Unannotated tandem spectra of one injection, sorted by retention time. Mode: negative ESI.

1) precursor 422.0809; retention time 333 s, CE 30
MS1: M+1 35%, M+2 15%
61.989 1000;
73.564 144;
75.747 172;
105.445 152;
315.076 174

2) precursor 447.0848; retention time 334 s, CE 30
53.685 29;
72.678 28;
109.302 28;
126.784 25;
269.035 1000;
270.036 44;
401.133 32

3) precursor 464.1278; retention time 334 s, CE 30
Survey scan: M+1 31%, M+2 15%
61.989 1000;
419.053 33

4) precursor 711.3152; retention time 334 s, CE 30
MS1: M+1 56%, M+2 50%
165.209 49;
295.171 51;
309.175 1000;
678.161 61

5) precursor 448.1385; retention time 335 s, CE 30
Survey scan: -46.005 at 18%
197.163 71;
269.035 1000;
270.036 471;
271.036 98

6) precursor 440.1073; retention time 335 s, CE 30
60.867 571;
83.759 584;
83.904 519;
86.260 509;
100.338 505;
113.587 593;
175.353 483;
269.035 1000

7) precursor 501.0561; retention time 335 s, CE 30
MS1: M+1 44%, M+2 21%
61.989 110;
96.054 54;
99.927 56;
116.929 659;
117.931 53;
231.016 576;
232.013 57;
303.236 55;
340.927 74;
396.939 47;
424.975 66;
425.979 132;
426.984 109;
437.007 85;
439.021 858;
440.024 117;
442.979 84;
454.010 279;
455.016 305;
462.101 67;
463.098 87;
465.035 376;
466.036 98;
472.019 1000;
473.018 169;
483.050 92;
501.057 401

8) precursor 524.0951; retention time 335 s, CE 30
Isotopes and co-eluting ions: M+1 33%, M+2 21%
61.989 1000;
187.899 129;
308.195 103;
391.236 375;
392.236 122

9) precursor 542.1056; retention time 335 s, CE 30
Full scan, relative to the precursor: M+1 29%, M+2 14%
61.989 1000;
74.245 97;
98.980 93;
208.517 89;
389.380 96

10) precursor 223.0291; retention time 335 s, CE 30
79.822 57;
195.141 91;
223.029 1000

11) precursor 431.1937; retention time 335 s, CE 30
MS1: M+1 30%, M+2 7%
103.141 51;
116.930 68;
135.024 49;
162.917 104;
177.905 66;
178.912 249;
220.003 50;
285.308 62;
413.185 140;
431.195 1000

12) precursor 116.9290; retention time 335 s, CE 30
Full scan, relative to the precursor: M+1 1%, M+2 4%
73.030 6;
99.926 22;
116.929 1000

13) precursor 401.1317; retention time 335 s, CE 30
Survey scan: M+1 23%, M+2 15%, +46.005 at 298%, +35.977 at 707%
251.025 66;
269.035 1000;
270.036 81

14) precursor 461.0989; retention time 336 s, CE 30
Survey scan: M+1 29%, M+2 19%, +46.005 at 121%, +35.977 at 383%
59.055 71;
267.091 70;
284.706 82;
320.150 75;
329.001 288;
347.014 78;
385.417 79;
387.045 79;
443.098 75;
461.101 1000

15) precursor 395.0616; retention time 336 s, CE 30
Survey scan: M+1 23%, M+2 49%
116.930 569;
139.157 156;
190.843 158;
226.987 1000;
269.035 852;
349.010 662;
350.017 185;
386.123 198

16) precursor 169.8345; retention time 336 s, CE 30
76.004 74;
100.019 62;
125.025 376;
125.930 66;
132.869 297;
134.866 1000;
169.835 345

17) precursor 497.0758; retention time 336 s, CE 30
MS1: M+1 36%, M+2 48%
94.982 38;
100.934 33;
152.997 41;
230.893 28;
268.236 71;
274.883 92;
347.017 54;
461.100 1000;
461.184 44;
462.103 134

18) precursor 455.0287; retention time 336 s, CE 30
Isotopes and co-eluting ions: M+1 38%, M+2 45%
60.624 130;
80.365 126;
104.091 111;
358.508 124;
391.236 868;
409.247 1000

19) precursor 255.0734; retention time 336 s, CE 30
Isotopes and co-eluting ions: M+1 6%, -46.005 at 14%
53.764 1000;
69.790 898;
103.509 949;
175.217 929;
236.485 937

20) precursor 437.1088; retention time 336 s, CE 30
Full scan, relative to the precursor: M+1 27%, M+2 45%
52.963 24;
61.990 25;
80.966 51;
116.929 31;
120.961 1000;
269.035 968;
269.071 54;
270.036 75;
401.132 45

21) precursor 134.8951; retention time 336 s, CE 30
134.048 8;
134.867 66;
134.895 1000;
134.922 6;
134.938 5;
135.032 7

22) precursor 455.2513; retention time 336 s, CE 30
264.941 84;
391.236 1000;
409.248 706;
410.247 103

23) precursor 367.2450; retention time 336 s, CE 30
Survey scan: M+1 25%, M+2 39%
52.055 937;
65.761 1000;
189.269 978;
359.042 876

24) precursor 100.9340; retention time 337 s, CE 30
59.014 6;
73.030 21;
100.934 1000

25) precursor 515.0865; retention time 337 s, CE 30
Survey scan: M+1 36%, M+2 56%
135.127 25;
235.770 20;
256.094 22;
297.762 20;
329.000 33;
346.958 33;
347.012 1000;
348.013 90;
362.875 23;
461.100 203;
462.100 28

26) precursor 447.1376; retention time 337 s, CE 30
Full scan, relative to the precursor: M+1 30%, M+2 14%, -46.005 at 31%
94.005 239;
152.113 234;
269.036 991;
270.037 925;
271.034 1000;
309.189 234

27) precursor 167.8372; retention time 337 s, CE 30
73.013 62;
132.869 1000;
141.081 69;
167.838 276

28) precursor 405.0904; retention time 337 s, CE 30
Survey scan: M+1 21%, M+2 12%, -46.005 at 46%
62.903 246;
226.988 1000;
269.034 769;
359.091 312

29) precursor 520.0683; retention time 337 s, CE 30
58.332 687;
87.536 710;
116.929 1000;
166.431 648;
192.972 646;
388.966 828

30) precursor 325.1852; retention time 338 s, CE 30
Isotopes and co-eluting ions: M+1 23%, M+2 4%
50.517 19;
50.844 26;
114.678 20;
180.764 22;
221.099 23;
293.443 24;
325.185 1000

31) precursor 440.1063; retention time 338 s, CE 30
62.877 924;
66.682 786;
89.083 881;
269.034 1000;
322.289 956

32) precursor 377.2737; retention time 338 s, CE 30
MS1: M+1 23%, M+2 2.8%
90.915 310;
109.034 307;
116.890 320;
116.929 1000;
184.788 280;
209.129 600;
257.988 311;
333.245 675

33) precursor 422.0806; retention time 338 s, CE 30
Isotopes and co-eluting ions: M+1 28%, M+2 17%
61.957 218;
61.989 1000;
124.005 236;
183.912 215

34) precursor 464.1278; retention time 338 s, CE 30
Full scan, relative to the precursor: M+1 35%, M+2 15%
61.989 1000;
419.049 31

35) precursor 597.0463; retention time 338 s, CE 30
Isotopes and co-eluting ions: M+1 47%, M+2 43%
66.024 128;
116.929 948;
137.025 1000;
241.010 123;
268.917 132;
281.251 199;
419.929 150

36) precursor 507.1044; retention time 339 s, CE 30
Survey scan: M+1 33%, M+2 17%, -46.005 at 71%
329.002 45;
347.012 36;
461.014 28;
461.099 1000;
462.023 22;
462.099 170

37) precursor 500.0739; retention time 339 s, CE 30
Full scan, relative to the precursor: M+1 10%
72.032 358;
116.929 998;
149.148 456;
154.965 399;
231.015 402;
439.022 1000;
454.011 619;
465.032 445;
472.020 779

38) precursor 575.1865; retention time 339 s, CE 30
173.046 266;
274.882 1000;
275.880 69;
288.082 72;
388.969 733;
389.970 137;
406.980 204

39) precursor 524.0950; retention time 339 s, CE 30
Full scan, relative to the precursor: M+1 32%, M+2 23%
61.989 1000;
116.929 20;
152.996 27;
390.971 23;
391.236 328;
392.238 98;
469.213 40

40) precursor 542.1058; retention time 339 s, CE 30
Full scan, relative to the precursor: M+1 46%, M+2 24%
61.989 1000;
65.297 83;
426.968 73

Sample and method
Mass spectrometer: Thermo Orbitrap Exploris 120
Group: thermophile
Strain: isolate DR1
Method: negative ion mode
Material: sterilized milk culture
Treatment: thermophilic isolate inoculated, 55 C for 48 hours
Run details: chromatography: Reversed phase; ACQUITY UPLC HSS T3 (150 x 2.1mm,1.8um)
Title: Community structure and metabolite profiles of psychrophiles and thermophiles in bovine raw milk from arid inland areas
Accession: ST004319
